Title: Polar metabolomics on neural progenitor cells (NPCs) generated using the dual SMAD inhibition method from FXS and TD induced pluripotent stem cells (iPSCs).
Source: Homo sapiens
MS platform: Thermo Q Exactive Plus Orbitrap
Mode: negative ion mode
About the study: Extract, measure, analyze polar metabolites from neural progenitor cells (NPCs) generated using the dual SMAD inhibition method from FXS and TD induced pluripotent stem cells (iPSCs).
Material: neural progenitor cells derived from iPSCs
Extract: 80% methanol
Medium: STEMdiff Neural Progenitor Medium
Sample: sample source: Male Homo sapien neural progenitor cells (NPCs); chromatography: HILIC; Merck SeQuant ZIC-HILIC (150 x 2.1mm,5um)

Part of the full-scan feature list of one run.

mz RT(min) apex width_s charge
246.100 1.96 1.7e5 26 -
214.109 1.96 1.7e5 14 -
816.541 1.96 1.6e5 16 -
119.048 1.96 1.6e5 16 -
163.069 1.96 1.6e5 7 -
199.098 1.96 1.6e5 9 -
297.244 1.96 1.5e5 10 1
273.111 1.96 1.5e5 6 -
222.078 1.96 1.5e5 44 -
240.100 1.96 1.5e5 17 -
123.038 1.96 1.5e5 10 -
175.025 1.96 1.5e5 11 -
249.089 1.96 1.5e5 50 -
188.082 1.96 1.5e5 7 -
207.052 1.96 1.4e5 19 -
149.071 1.96 1.4e5 9 -
166.025 1.96 1.4e5 11 -
181.072 1.96 1.3e5 9 -
226.084 1.96 1.3e5 30 -
148.070 1.96 1.3e5 7 -
176.065 1.96 1.3e5 16 -
224.057 1.96 1.3e5 10 -
194.056 1.96 1.3e5 23 -
269.079 1.96 1.2e5 7 -
294.111 1.96 1.2e5 33 -
225.186 1.96 1.2e5 10 -
110.071 1.96 1.1e5 9 -
267.197 1.96 1.8e5 10 1
242.068 1.96 1.4e5 48 -
844.572 1.98 4.5e5 18 1
271.155 1.98 3.4e5 7 1
277.145 1.98 2.3e5 11 -
115.029 1.98 2.2e5 19 -
236.105 1.98 1.7e5 10 -
870.588 1.98 1.7e5 11 -
170.071 1.98 1.4e5 13 -
339.302 1.99 1.5e5 10 1
221.154 2.01 9.5e5 9 1
236.096 2.01 4.0e5 7 1
790.524 2.01 3.3e5 16 1
239.059 2.01 2.3e5 16 -
307.155 2.01 2.3e5 11 -
255.160 2.01 2.1e5 9 1
178.072 2.01 1.9e5 16 -
269.212 2.01 1.8e5 13 1
311.151 2.01 1.3e5 13 -
247.170 2.01 1.2e5 11 -
671.467 2.01 3.5e5 18 1
274.049 2.01 3.2e5 9 2
271.228 2.01 1.5e5 11 -
267.160 2.01 1.2e5 11 -
646.454 2.01 1.1e5 21 -
199.170 2.03 6.0e5 14 -
263.165 2.03 4.3e5 8 1
269.140 2.03 3.2e5 10 -
121.059 2.03 2.1e5 19 -
279.124 2.03 2.0e5 10 -
295.155 2.03 1.9e5 11 1
101.982 2.03 1.9e5 9 -
85.039 2.03 1.9e5 14 -
192.077 2.03 1.5e5 16 -
215.105 2.03 1.3e5 6 -
108.027 2.03 1.3e5 9 -
122.054 2.03 1.3e5 16 -
131.060 2.03 1.3e5 13 -
281.176 2.03 1.2e5 13 -
223.028 2.03 1.1e5 16 -
102.055 2.03 1.1e5 10 -
411.239 2.03 1.0e6 10 1
244.138 2.03 2.3e5 8 -
549.104 2.03 2.3e5 11 1
283.155 2.03 1.6e5 14 -
528.274 2.03 1.3e5 10 1
427.234 2.05 7.7e5 9 1
205.159 2.05 7.4e5 17 1
401.088 2.05 4.6e5 7 1
673.482 2.05 4.0e5 28 -
265.181 2.05 3.6e5 11 1
297.171 2.05 2.6e5 10 1
291.160 2.05 1.6e5 13 1
185.154 2.05 1.5e5 16 -
96.968 2.05 1.3e5 11 -
323.150 2.05 1.2e5 13 -
362.172 2.06 4.3e5 7 1
325.166 2.06 4.0e5 14 -
645.451 2.06 3.1e5 20 -
249.150 2.06 2.4e5 14 -
327.181 2.08 5.3e5 9 1
766.530 2.08 4.8e5 10 1
716.525 2.08 4.0e5 27 1
699.497 2.08 3.4e5 18 1
700.530 2.08 3.3e5 30 1
211.133 2.08 2.5e5 7 -
753.565 2.08 1.9e5 23 -
726.546 2.08 1.8e5 31 -
778.577 2.08 1.6e5 21 -
872.602 2.08 1.4e5 6 -
171.138 2.10 5.9e5 11 -
209.154 2.10 2.1e5 11 -
207.139 2.10 1.4e5 21 -
236.078 2.10 1.4e5 10 -
253.145 2.10 5.1e5 9 1
365.139 2.10 1.9e5 11 1
794.554 2.12 6.3e5 27 1
763.562 2.12 5.9e5 16 1
752.561 2.12 3.1e5 34 -
616.472 2.12 2.9e5 18 -
744.552 2.12 2.4e5 35 -
254.031 2.12 2.1e5 6 -
429.250 2.12 2.1e5 14 -
674.486 2.12 1.7e5 30 -
806.593 2.12 1.6e5 23 -
329.161 2.12 1.2e5 10 -
239.129 2.12 1.1e5 16 -
329.191 2.13 4.5e5 7 1
478.294 2.15 3.6e5 11 1
480.310 2.15 1.2e5 13 1
617.475 2.15 1.2e5 18 -
165.040 2.17 8.6e5 8 -
182.046 2.17 3.6e5 11 -
118.003 2.17 3.3e5 10 -
848.600 2.17 3.1e5 28 1
230.068 2.17 2.6e5 14 -
282.111 2.17 1.9e5 27 -
221.068 2.17 1.6e5 14 -
245.079 2.17 1.5e5 6 -
131.060 2.17 1.5e5 11 -
256.084 2.17 1.3e5 30 -
238.073 2.17 1.2e5 48 -
270.026 2.17 1.2e5 6 -
100.998 2.19 8.3e5 4 -
117.020 2.19 6.7e5 11 -
140.045 2.19 6.6e5 11 -
224.094 2.19 3.4e5 4 -
223.073 2.19 3.3e5 4 -
85.003 2.19 3.3e5 6 -
154.061 2.19 3.2e5 31 -
125.071 2.19 2.7e5 34 -
170.046 2.19 2.5e5 30 -
178.073 2.19 2.4e5 6 -
137.054 2.19 2.1e5 11 -
182.056 2.19 2.1e5 10 -
174.030 2.19 1.7e5 10 -
199.098 2.19 1.7e5 30 -
197.057 2.19 1.7e5 8 -
192.088 2.19 1.6e5 13 -
72.008 2.19 1.5e5 7 -
754.575 2.19 1.5e5 11 -
201.041 2.19 1.2e5 7 -
582.342 2.19 1.2e5 10 1
177.091 2.22 8.1e5 8 -
556.326 2.22 1.5e5 10 1
211.097 2.24 5.7e5 10 -
185.111 2.24 1.7e5 213 -
241.108 2.24 1.2e5 11 -
213.113 2.27 7.6e5 9 -
167.107 2.27 4.1e5 7 -
106.043 2.27 2.8e5 10 -
106.036 2.27 2.5e5 11 -
106.044 2.27 2.1e5 8 -
119.043 2.27 1.7e5 10 -
163.075 2.27 1.6e5 10 -
199.115 2.29 3.6e5 11 -
264.101 2.29 1.9e5 27 -
124.047 2.29 1.6e5 23 -
268.096 2.29 1.3e5 51 -
242.176 2.29 4.8e5 7 1
720.899 2.31 1.9e5 7 -
195.067 2.31 1.2e5 7 -
129.091 2.36 7.7e5 10 -
171.102 2.36 4.4e5 11 -
130.050 2.38 1.2e5 6 -
142.050 2.38 1.2e5 6 -
373.151 2.39 1.8e5 9 -
74.023 2.41 1.0e6 140 -
113.034 2.41 5.7e5 43 -
285.126 2.41 5.7e5 6 1
136.014 2.41 2.6e5 19 -
154.025 2.41 2.1e5 9 -
215.057 2.41 1.8e5 9 -
210.078 2.43 1.1e6 21 -
135.055 2.43 1.0e6 21 -
138.030 2.43 1.0e6 23 -
190.073 2.43 1.0e6 31 -
152.045 2.43 1.0e6 21 -
191.057 2.43 9.8e5 6 -
135.030 2.43 9.8e5 9 -
200.093 2.43 9.5e5 9 -
123.019 2.43 9.5e5 31 -
165.077 2.43 9.3e5 21 -
185.082 2.43 9.3e5 31 -
214.073 2.43 8.9e5 30 -
162.077 2.43 8.5e5 7 -
120.019 2.43 8.5e5 21 -
228.089 2.43 8.4e5 7 -
174.078 2.43 8.3e5 7 -
201.078 2.43 8.2e5 31 -
159.030 2.43 8.2e5 7 -
139.050 2.43 8.2e5 21 -
203.093 2.43 8.1e5 7 -
156.056 2.43 7.9e5 7 -
183.067 2.43 7.9e5 21 -
188.057 2.43 7.7e5 10 -
174.066 2.43 7.6e5 20 -
196.062 2.43 7.5e5 21 -
135.066 2.43 7.4e5 31 -
160.062 2.43 7.4e5 9 -
212.094 2.43 7.3e5 21 -
178.061 2.43 7.2e5 7 -
166.061 2.43 7.1e5 41 -
191.093 2.43 7.1e5 31 -
164.082 2.43 6.9e5 53 -
147.030 2.43 6.9e5 7 -
155.035 2.43 6.9e5 6 -
127.050 2.43 6.7e5 19 -
98.035 2.43 6.7e5 9 -
200.057 2.43 6.7e5 7 -
119.060 2.43 6.6e5 54 -
104.024 2.43 6.4e5 9 -
135.019 2.43 6.3e5 9 -
89.013 2.43 6.3e5 23 -
177.041 2.43 6.3e5 7 -
204.088 2.43 6.2e5 20 -
211.073 2.43 5.9e5 7 -
169.051 2.43 5.6e5 7 -
151.061 2.43 5.6e5 28 -
142.040 2.43 5.6e5 6 -
94.028 2.43 5.5e5 41 -
110.023 2.43 5.5e5 40 -
176.046 2.43 5.4e5 21 -
158.071 2.43 5.4e5 33 -
115.014 2.43 5.4e5 10 -
97.003 2.43 5.3e5 9 -
239.105 2.43 5.3e5 7 -
205.072 2.43 5.2e5 31 -
143.035 2.43 5.2e5 7 -
179.057 2.43 5.1e5 17 -
243.100 2.43 5.0e5 10 -
230.104 2.43 5.0e5 7 -
158.035 2.43 4.9e5 30 -
199.062 2.43 4.8e5 21 -
199.073 2.43 4.8e5 9 -
137.046 2.43 4.8e5 14 -
193.072 2.43 4.6e5 30 -
176.057 2.43 4.5e5 9 -
185.046 2.43 4.5e5 9 -
203.057 2.43 4.4e5 7 -
201.089 2.43 4.4e5 7 -
255.100 2.43 4.4e5 10 -
149.035 2.43 4.4e5 20 -
182.046 2.43 4.3e5 6 -
229.084 2.43 4.3e5 4 -
117.045 2.43 4.2e5 10 -
226.073 2.43 4.2e5 6 -
176.082 2.43 4.2e5 41 -
79.029 2.43 4.0e5 7 -
100.003 2.43 3.8e5 21 -
227.105 2.43 3.8e5 8 -
189.041 2.43 3.8e5 7 -
218.068 2.43 3.7e5 9 -
84.019 2.43 3.7e5 9 -
108.032 2.43 3.7e5 7 -
149.082 2.43 3.6e5 7 -
112.039 2.43 3.6e5 40 -
124.014 2.43 3.6e5 6 -
115.029 2.43 3.5e5 14 -
106.044 2.43 3.5e5 9 -
141.029 2.43 3.4e5 20 -
212.057 2.43 3.4e5 20 -
85.003 2.43 3.4e5 9 -
180.077 2.43 3.4e5 29 -
252.100 2.43 3.3e5 20 -
106.036 2.43 3.3e5 14 -
146.046 2.43 3.3e5 7 -
240.089 2.43 3.2e5 5 -
219.088 2.43 3.2e5 7 -
126.030 2.43 3.2e5 10 -
215.093 2.43 3.2e5 17 -
213.078 2.43 3.2e5 33 -
190.061 2.43 3.1e5 21 -
144.019 2.43 3.1e5 7 -
244.084 2.43 3.1e5 7 -
126.018 2.43 3.0e5 7 -
251.105 2.43 2.9e5 18 -
180.041 2.43 2.9e5 19 -
172.051 2.43 2.8e5 31 -
139.014 2.43 2.8e5 9 -
220.084 2.43 2.8e5 7 -
207.088 2.43 2.7e5 9 -
188.082 2.43 2.7e5 6 -
96.044 2.43 2.7e5 41 -
217.084 2.43 2.7e5 6 -
106.043 2.43 2.7e5 13 -
197.083 2.43 2.7e5 7 -
168.040 2.43 2.7e5 16 -
217.073 2.43 2.7e5 33 -
206.068 2.43 2.7e5 7 -
108.044 2.43 2.6e5 4 -
141.066 2.43 2.6e5 34 -
216.052 2.43 2.6e5 7 -
73.015 2.43 2.5e5 81 -
84.044 2.43 2.5e5 70 -
137.071 2.43 2.4e5 40 -
155.045 2.43 2.4e5 54 -
181.051 2.43 2.4e5 7 -
187.073 2.43 2.4e5 53 -
227.068 2.43 2.3e5 5 -
257.116 2.43 2.3e5 16 -
164.057 2.43 2.3e5 9 -
176.093 2.43 2.2e5 13 -
174.041 2.43 2.2e5 28 -
153.066 2.43 2.2e5 26 -
238.085 2.43 2.2e5 3 -
217.109 2.43 2.1e5 4 -
80.024 2.43 2.1e5 6 -
167.045 2.43 2.1e5 4 -
234.099 2.43 2.1e5 4 -
194.056 2.43 2.1e5 11 -
152.082 2.43 2.0e5 30 -
85.039 2.43 2.0e5 51 -
215.068 2.43 2.0e5 6 -
168.077 2.43 2.0e5 24 -
259.095 2.43 1.9e5 10 -
201.041 2.43 1.9e5 7 -
112.003 2.43 1.9e5 30 -
156.040 2.43 1.9e5 4 -
160.087 2.43 1.8e5 7 -
192.077 2.43 1.8e5 38 -
119.048 2.43 1.8e5 30 -
253.121 2.43 1.8e5 38 -
227.093 2.43 1.8e5 6 -
197.057 2.43 1.7e5 17 -
214.109 2.43 1.7e5 9 -
238.109 2.43 1.6e5 6 -
126.066 2.43 1.6e5 10 -
207.052 2.43 1.6e5 20 -
301.121 2.43 1.6e5 6 1
254.105 2.43 1.6e5 4 -
229.109 2.43 1.6e5 4 -
270.111 2.43 1.6e5 16 -
279.111 2.43 1.5e5 4 -
205.109 2.43 1.5e5 6 -
250.085 2.43 1.5e5 16 -
256.120 2.43 1.4e5 4 -
101.982 2.43 1.4e5 9 -
192.041 2.43 1.4e5 37 -
112.998 2.43 1.4e5 9 -
233.068 2.43 1.4e5 4 -
231.088 2.43 1.4e5 14 -
254.116 2.43 1.3e5 6 -
248.115 2.43 1.3e5 4 -
233.104 2.43 1.3e5 4 -
260.079 2.43 1.3e5 4 -
231.052 2.43 1.3e5 4 -
256.095 2.43 1.2e5 14 -
228.052 2.43 1.2e5 6 -
276.100 2.43 1.2e5 13 -
245.103 2.43 1.2e5 6 -
247.095 2.43 1.1e5 4 -
603.263 2.44 1.1e6 4 1
333.111 2.44 4.1e5 5 1
556.234 2.44 2.9e5 4 1
602.266 2.44 2.6e5 6 -
112.984 2.45 7.4e5 11 -
213.963 2.45 6.2e5 11 -
149.060 2.45 4.6e5 6 -
187.097 2.45 3.2e5 7 -
319.116 2.45 3.0e5 6 1
415.067 2.45 2.4e5 4 -
522.192 2.45 2.4e5 4 1
313.130 2.45 2.2e5 6 -
309.102 2.45 1.7e5 6 1
343.140 2.45 1.6e5 6 -
401.108 2.45 1.5e5 7 1
606.235 2.45 1.1e5 6 -
146.024 2.48 1.2e5 23 -
117.020 2.55 6.5e5 7 -
134.006 2.55 2.3e5 16 -
148.014 2.55 1.5e5 16 -
195.052 2.55 1.4e5 9 -
160.087 2.55 1.3e5 7 -
215.104 2.55 1.3e5 13 -
192.088 2.55 1.2e5 11 -
215.068 2.57 1.4e5 7 -
93.027 2.57 1.2e5 16 -
180.033 2.60 2.1e5 11 -
100.998 2.62 4.8e5 9 -
171.011 2.62 3.7e5 13 -
131.070 2.62 1.7e5 26 -
130.050 2.62 1.1e5 23 -
106.036 2.67 1.7e5 19 -
102.055 2.67 1.4e5 23 -
143.070 2.67 1.4e5 14 -
116.070 2.67 1.1e5 14 -
117.020 2.72 4.4e5 6 -
74.989 2.72 2.0e5 17 -
92.020 2.72 1.5e5 14 -
215.068 2.72 1.5e5 11 -
482.349 2.74 2.9e5 27 1
93.000 2.74 1.2e5 11 -
